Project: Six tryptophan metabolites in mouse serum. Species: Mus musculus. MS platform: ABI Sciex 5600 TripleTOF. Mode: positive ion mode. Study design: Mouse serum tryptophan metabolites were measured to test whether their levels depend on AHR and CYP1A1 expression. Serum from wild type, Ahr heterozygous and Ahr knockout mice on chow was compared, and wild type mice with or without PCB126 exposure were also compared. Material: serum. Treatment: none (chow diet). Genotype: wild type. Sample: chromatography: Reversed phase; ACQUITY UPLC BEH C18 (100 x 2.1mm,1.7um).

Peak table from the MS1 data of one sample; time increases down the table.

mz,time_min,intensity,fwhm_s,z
520.2677,11.01,1.4e3,26,1
574.2126,11.01,1.2e3,21,-
544.7553,11.01,1.2e3,13,-
267.0980,11.01,1.1e3,26,2
817.9082,11.01,1.1e3,18,2
545.7258,11.01,1.1e3,13,-
524.7425,11.01,1.0e3,18,2
583.3370,11.01,1.0e3,23,-
486.6365,11.01,1.0e3,18,-
357.1906,11.01,1.0e3,21,-
584.0740,11.01,9.9e2,18,-
549.2712,11.01,9.8e2,18,-
526.5142,11.01,9.5e2,18,-
337.2521,11.01,9.0e2,21,-
287.6115,11.01,8.7e2,28,2
496.7030,11.01,8.2e2,13,-
376.2055,11.01,8.2e2,21,-
479.2710,11.01,7.9e2,18,-
395.1662,11.01,7.9e2,18,-
584.3393,11.01,7.2e2,16,1
807.5757,11.01,6.8e2,21,3
773.9435,11.01,6.7e2,21,2
825.8862,11.01,5.8e2,16,2
563.3409,11.01,5.7e2,16,-
413.2634,11.01,4.6e2,21,-
785.4789,11.01,4.5e2,18,-
469.5165,11.01,4.2e2,16,-
545.2468,11.01,3.9e2,16,-
575.2228,11.01,3.7e2,18,-
259.6163,11.01,3.5e2,28,-
118.0856,11.01,3.3e2,31,-
102.0908,11.01,2.4e2,104,-
426.1862,11.01,2.3e2,21,-
391.2811,11.05,2.2e3,10,-
431.2761,11.05,2.1e3,8,-
280.1106,11.05,1.8e3,26,-
229.1432,11.05,1.5e3,16,-
806.9126,11.05,1.3e3,21,2
276.1039,11.05,1.1e3,21,2
822.3849,11.05,8.7e2,16,2
538.7835,11.05,8.6e2,28,-
279.1092,11.05,8.6e2,23,-
567.2153,11.05,8.1e2,23,-
556.2504,11.05,7.5e2,16,-
553.7435,11.05,7.4e2,18,-
215.1265,11.05,7.0e2,13,-
522.8917,11.05,7.0e2,28,-
563.7288,11.05,6.3e2,10,-
598.2127,11.05,6.0e2,23,-
321.1682,11.05,5.7e2,16,-
534.1936,11.05,5.5e2,16,-
561.7273,11.05,5.0e2,21,-
829.5078,11.05,4.8e2,13,-
808.4148,11.05,4.7e2,13,-
783.5721,11.05,4.5e2,16,-
319.2407,11.05,4.3e2,21,-
580.2069,11.05,3.7e2,21,-
266.1730,11.05,3.1e2,44,-
268.0964,11.05,2.6e2,18,-
285.1087,11.10,1.1e3,23,-
555.2484,11.10,9.4e2,31,-
809.4164,11.10,5.1e2,18,-
819.3733,11.10,5.1e2,23,-
637.1942,11.10,4.9e2,47,-
815.9014,11.10,4.5e2,21,-
250.6091,11.10,3.9e2,23,-
329.1949,11.10,3.5e2,28,-
426.2483,11.10,3.4e2,10,-
465.2823,11.14,2.3e3,13,-
828.8975,11.14,1.7e3,16,2
277.1407,11.14,1.3e3,16,-
552.2022,11.14,9.1e2,23,-
237.1481,11.14,8.8e2,10,-
576.2341,11.14,5.9e2,13,-
253.1418,11.14,5.4e2,28,-
569.7110,11.14,5.1e2,18,-
614.2465,11.14,5.1e2,21,-
533.1852,11.14,4.8e2,10,-
592.2264,11.14,4.7e2,21,-
370.1937,11.14,4.0e2,23,-
296.6178,11.14,3.2e2,21,-
381.1874,11.14,3.2e2,10,-
280.6119,11.18,6.5e2,28,-
512.2689,11.18,4.3e2,23,-
162.0752,11.18,2.8e2,67,-
335.1238,11.18,2.7e2,23,-
487.3057,11.22,6.3e2,16,-
355.1724,11.27,1.0e3,8,-
353.1935,11.27,9.9e2,10,-
309.1662,11.31,1.4e3,18,-
544.2625,11.31,4.2e2,18,-
287.1851,11.31,3.5e2,23,-
485.2342,11.40,1.8e3,13,-
574.3089,11.40,3.0e2,18,-
369.2251,11.44,1.0e3,21,-
514.2982,11.44,4.3e2,10,-
515.3136,11.44,4.0e2,10,-
471.2444,11.44,2.7e2,18,-
335.1286,11.44,2.3e2,18,-
492.2901,11.44,2.0e2,21,-
401.2161,11.48,1.4e3,16,1
473.3243,11.53,5.4e2,23,-
141.9574,11.53,2.3e2,41,-
383.2032,11.57,2.0e3,10,1
237.1481,11.57,1.6e3,10,-
323.1829,11.57,4.1e2,26,-
343.2121,11.57,3.9e2,28,-
992.7996,11.57,1.5e2,31,-
268.1885,11.61,1.5e3,13,-
711.4460,11.61,4.3e2,13,-
961.2945,11.61,1.6e2,26,-
211.1693,11.66,1.4e3,13,-
193.1586,11.66,8.3e2,10,-
175.1475,11.66,5.3e2,10,-
367.2128,11.66,3.3e2,16,-
667.4219,11.66,2.5e2,16,-
378.2847,11.70,7.9e2,10,-
158.1531,11.70,5.8e2,16,-
755.4775,11.70,2.9e2,21,-
431.3174,11.70,2.9e2,28,-
389.2673,11.74,6.4e2,8,-
211.1332,11.74,5.8e2,13,-
158.9608,11.74,5.2e2,78,-
843.5271,11.74,5.1e2,10,-
366.1386,11.74,4.8e2,26,-
542.2512,11.74,4.2e2,13,-
503.3041,11.74,3.1e2,21,-
253.1419,11.74,2.9e2,26,-
237.1472,11.79,1.5e3,10,-
277.1409,11.79,1.5e3,23,1
407.2787,11.79,1.0e3,10,-
453.2106,11.79,9.0e2,16,-
799.4998,11.79,5.6e2,10,-
365.1949,11.79,5.3e2,10,-
970.6967,11.79,4.5e2,10,-
577.3539,11.79,4.4e2,18,-
353.2305,11.79,3.9e2,23,-
112.9554,11.79,3.9e2,88,-
433.2582,11.79,3.4e2,16,-
413.2634,11.79,2.8e2,28,-
307.2618,11.79,2.6e2,23,-
244.1909,11.79,2.3e2,13,-
280.6131,11.79,2.2e2,23,-
117.9339,11.79,1.4e2,18,-
68.0113,11.87,6.5e2,168,-
279.1562,11.87,5.1e2,34,-
96.9601,11.87,1.7e2,41,-
496.8202,11.92,2.3e2,21,-
466.2930,11.92,1.9e2,18,-
291.1581,11.96,6.5e2,13,-
478.3008,11.96,4.7e2,34,-
522.3249,11.96,3.9e2,23,-
239.1644,11.96,3.7e2,16,-
499.8001,11.96,2.3e2,10,-
375.2131,11.96,1.7e2,23,-
275.1853,12.00,1.9e3,16,-
345.2064,12.00,8.6e2,10,-
261.1467,12.00,7.9e2,16,-
433.2437,12.00,7.9e2,8,-
343.2672,12.00,6.5e2,13,-
221.1532,12.00,6.1e2,13,-
644.2855,12.00,2.5e2,18,-
371.2559,12.04,1.3e3,23,-
565.3420,12.04,1.1e3,13,-
830.5589,12.04,1.0e3,16,-
561.2615,12.04,1.0e3,13,-
441.2460,12.04,8.2e2,18,-
709.4300,12.04,8.1e2,10,-
337.1984,12.04,7.2e2,16,-
467.2247,12.04,5.9e2,28,-
522.2821,12.04,5.8e2,16,-
366.1404,12.04,5.8e2,13,-
543.3225,12.04,5.7e2,10,-
335.1254,12.04,5.6e2,21,-
266.1725,12.04,4.8e2,28,-
373.2737,12.04,4.2e2,13,-
600.3317,12.04,3.8e2,8,-
471.3157,12.04,3.8e2,16,-
388.2296,12.04,3.5e2,21,-
335.1798,12.04,3.4e2,26,-
528.3027,12.04,3.2e2,18,-
609.3705,12.04,1.9e2,16,-
108.0805,12.04,1.6e2,23,-
386.2903,12.13,1.1e3,18,-
283.1909,12.17,4.4e2,18,-
323.1826,12.22,1.5e3,18,1
332.2103,12.22,8.8e2,13,-
375.2348,12.22,4.9e2,13,-
333.1674,12.22,4.9e2,28,-
450.2707,12.22,4.3e2,34,-
265.1766,12.22,1.8e2,13,-
141.9582,12.22,1.2e2,10,-
423.1987,12.26,1.6e3,16,-
297.1668,12.26,1.4e3,16,-
365.1940,12.26,1.1e3,16,-
401.2179,12.26,9.5e2,26,-
357.2266,12.26,6.9e2,13,-
253.1413,12.30,1.9e3,10,-
275.1855,12.30,1.0e3,13,-
398.1874,12.30,4.8e2,10,-
